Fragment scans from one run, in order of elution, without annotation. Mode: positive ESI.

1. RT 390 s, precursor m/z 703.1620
<masses>149.0604 215.0212 249.0385 285.0676 371.0809 389.0499 390.0561 391.0446 391.0858 407.0575 408.0600 409.0565</masses>
<heights>8 9 5 10 6 18 7 5 7 100 24 36</heights>

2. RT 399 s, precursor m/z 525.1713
<masses>161.1285 211.1473 321.2566 333.0921 339.2708 403.1367 492.3078 493.3101 525.1745</masses>
<heights>3 5 5 5 8 3 16 5 100</heights>

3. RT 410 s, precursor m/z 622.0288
<masses>287.9477 289.9431 290.9278 291.9378 329.9566 331.9526 351.9600 353.9569 373.9643 393.9709 395.9671 413.9759 415.9727 455.9871 457.9845 475.9945 477.9895 540.0058 541.0074 558.0176 559.0198 622.0289</masses>
<heights>1 1 1 1 1 1 1 1 1 2 1 2 2 2 1 3 5 12 1 4 1 100</heights>

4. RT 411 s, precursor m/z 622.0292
<masses>287.9456 289.9433 329.9620 331.9542 351.9604 353.9559 391.9762 393.9710 411.9821 413.9766 415.9726 455.9886 457.9792 475.9929 477.9881 478.9866 540.0065 541.0079 558.0158 559.0208 622.0288</masses>
<heights>1 1 1 2 1 1 1 2 1 2 2 2 1 3 5 1 12 1 4 1 100</heights>

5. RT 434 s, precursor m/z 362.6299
<masses>105.0333 106.0364 163.0755 164.0774 179.0024 197.0120 215.0233 243.0989</masses>
<heights>100 8 72 7 6 10 14 7</heights>

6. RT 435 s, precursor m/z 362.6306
<masses>105.0338 106.0381 163.0751 164.0812 197.0136 215.0229 243.0990</masses>
<heights>84 18 100 10 13 22 27</heights>

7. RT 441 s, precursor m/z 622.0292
<masses>289.9429 291.9383 331.9530 351.9592 353.9579 393.9709 395.9620 413.9770 415.9708 455.9868 457.9833 475.9946 477.9886 478.9930 540.0061 541.0081 558.0168 559.0182 622.0289</masses>
<heights>1 1 1 1 1 2 1 2 2 3 1 2 5 1 12 2 4 1 100</heights>

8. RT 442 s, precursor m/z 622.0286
<masses>287.9485 289.9438 329.9575 331.9546 351.9603 353.9570 393.9713 413.9763 415.9732 455.9870 457.9841 475.9934 477.9888 478.9882 540.0063 541.0079 558.0155 559.0213 622.0287</masses>
<heights>1 1 1 1 1 1 3 2 2 2 1 3 5 1 13 2 4 1 100</heights>

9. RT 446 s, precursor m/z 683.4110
<masses>497.3807 680.9092 683.4088</masses>
<heights>5 5 100</heights>

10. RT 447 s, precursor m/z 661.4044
<masses>133.0839 661.3953</masses>
<heights>4 100</heights>

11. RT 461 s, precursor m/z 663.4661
<masses>661.4551 663.4641</masses>
<heights>4 100</heights>

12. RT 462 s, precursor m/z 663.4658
<masses>662.5867 663.4667</masses>
<heights>3 100</heights>

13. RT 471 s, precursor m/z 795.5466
<masses>605.5486 606.5562 607.5591 711.9247 729.9423 731.9398 795.5433</masses>
<heights>2 5 5 2 8 3 100</heights>

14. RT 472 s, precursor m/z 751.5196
<masses>729.9406 751.5178</masses>
<heights>1 100</heights>

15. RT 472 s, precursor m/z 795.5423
<masses>602.0336 606.5614 607.5554 729.9355 731.9282 795.5444</masses>
<heights>4 6 9 6 4 100</heights>

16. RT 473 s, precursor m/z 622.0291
<masses>289.9455 291.9385 325.1992 331.9534 351.9596 353.9565 393.9711 413.9763 415.9734 455.9872 475.9943 477.9896 478.9883 540.0063 541.0088 558.0167 619.4395 620.4427 622.0290</masses>
<heights>1 1 1 1 1 1 2 2 2 3 3 4 1 12 1 4 11 4 100</heights>

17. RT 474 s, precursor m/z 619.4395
<masses>125.9892 212.9155 269.9369 289.9433 290.9259 291.9403 309.9511 311.9471 329.9581 331.9538 333.9496 349.9647 351.9597 352.9422 353.9550 373.9636 391.9735 393.9711 395.9663 413.9776 415.9725 416.9619 455.9867 457.9790 475.9926 476.9913 477.9895 478.9853 494.0009 495.9977 540.0063 541.0098 558.0176 559.0179 602.0205 619.4390</masses>
<heights>2 2 2 5 3 2 2 3 2 9 2 2 7 2 3 3 2 17 2 11 10 2 14 4 16 2 29 2 2 2 80 7 31 2 2 100</heights>

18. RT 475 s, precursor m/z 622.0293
<masses>269.9362 287.9479 289.9421 331.9539 351.9586 393.9698 413.9770 415.9735 455.9869 457.9839 475.9938 477.9901 478.9904 540.0063 541.0088 558.0155 559.0170 619.4384 620.4424 622.0294</masses>
<heights>1 1 1 1 1 2 2 1 2 1 3 5 1 12 2 5 1 11 4 100</heights>

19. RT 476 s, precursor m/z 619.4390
<masses>125.9904 204.9756 245.9378 247.9310 269.9358 274.9330 287.9498 289.9463 290.9271 291.9380 329.9613 331.9547 333.9519 351.9601 352.9426 353.9532 371.9661 373.9653 391.9724 393.9698 395.9651 413.9797 415.9731 455.9890 457.9843 475.9936 477.9896 478.9816 494.0085 540.0059 541.0103 558.0148 559.0187 602.0246 619.4396</masses>
<heights>4 2 2 2 3 2 3 7 4 4 4 11 3 7 2 4 2 4 2 21 3 12 12 17 5 22 34 3 3 100 7 35 3 3 93</heights>

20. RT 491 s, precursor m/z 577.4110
<masses>261.1096 285.1732 303.1852 304.1859 397.3469 398.3521 399.3500 415.3506 575.4158</masses>
<heights>3 5 7 3 100 32 3 4 53</heights>

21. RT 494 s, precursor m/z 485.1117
<masses>225.0544 485.1107</masses>
<heights>5 100</heights>

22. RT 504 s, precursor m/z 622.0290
<masses>289.9427 291.9383 329.9599 331.9514 351.9595 353.9553 393.9708 413.9786 415.9707 416.9611 455.9871 457.9821 475.9929 477.9890 478.9914 540.0051 541.0070 558.0164 559.0192 622.0283</masses>
<heights>1 1 1 1 1 1 3 2 2 1 2 1 3 5 1 13 2 4 1 100</heights>

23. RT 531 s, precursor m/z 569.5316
<masses>77.0054 117.0728 147.0842 295.2767 313.2913 317.2510 318.2546 551.5233 569.5325</masses>
<heights>2 5 4 3 4 7 4 4 100</heights>

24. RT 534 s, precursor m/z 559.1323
<masses>223.0608 559.1317</masses>
<heights>3 100</heights>

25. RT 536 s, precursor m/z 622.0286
<masses>289.9451 290.9276 331.9539 351.9622 353.9567 393.9698 395.9664 413.9759 415.9718 455.9867 475.9931 477.9888 478.9919 494.0025 540.0056 541.0120 558.0159 559.0190 622.0287</masses>
<heights>1 1 1 1 1 2 1 2 2 2 3 4 1 1 12 1 4 1 100</heights>

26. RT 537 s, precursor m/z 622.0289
<masses>269.9363 289.9415 290.9274 291.9390 329.9580 331.9556 351.9606 353.9549 393.9714 395.9670 413.9764 415.9741 455.9878 457.9802 475.9933 477.9887 540.0054 541.0085 558.0167 559.0182 622.0289</masses>
<heights>1 1 1 1 1 1 1 1 3 1 2 2 3 1 3 5 11 2 5 1 100</heights>

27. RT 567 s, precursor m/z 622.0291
<masses>289.9423 290.9265 291.9414 329.9575 331.9542 333.9501 351.9609 353.9555 391.9752 393.9711 395.9643 413.9770 415.9711 455.9870 457.9821 475.9927 477.9897 478.9875 540.0056 541.0099 558.0171 559.0181 622.0289</masses>
<heights>1 1 1 1 2 1 1 1 1 2 1 2 2 2 1 3 6 1 13 2 4 1 100</heights>

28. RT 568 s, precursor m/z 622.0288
<masses>287.9482 289.9429 290.9261 291.9384 329.9580 331.9531 351.9594 353.9560 393.9695 395.9651 413.9772 415.9723 455.9887 457.9811 475.9935 477.9894 540.0060 541.0077 558.0175 559.0186 622.0290</masses>
<heights>1 1 1 1 1 2 1 1 3 1 2 2 3 1 3 5 12 1 5 1 100</heights>

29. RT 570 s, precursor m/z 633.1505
<masses>223.0629 225.0420 227.0438 285.0083 287.0055 299.0634 300.0604 356.0724 357.0689 358.0735 361.0296 633.1495</masses>
<heights>2 3 2 2 1 2 2 2 5 1 2 100</heights>

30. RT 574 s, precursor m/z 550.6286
<masses>550.6288</masses>
<heights>100</heights>

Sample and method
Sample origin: Homo sapiens
Mass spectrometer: maXis
Study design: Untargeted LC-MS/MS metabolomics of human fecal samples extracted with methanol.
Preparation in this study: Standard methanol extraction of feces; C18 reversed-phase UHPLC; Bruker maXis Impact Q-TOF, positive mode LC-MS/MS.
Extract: methanol
Method: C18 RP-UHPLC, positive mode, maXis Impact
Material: feces
Study: DDW fecal samples
Tags: human, fecal
MassIVE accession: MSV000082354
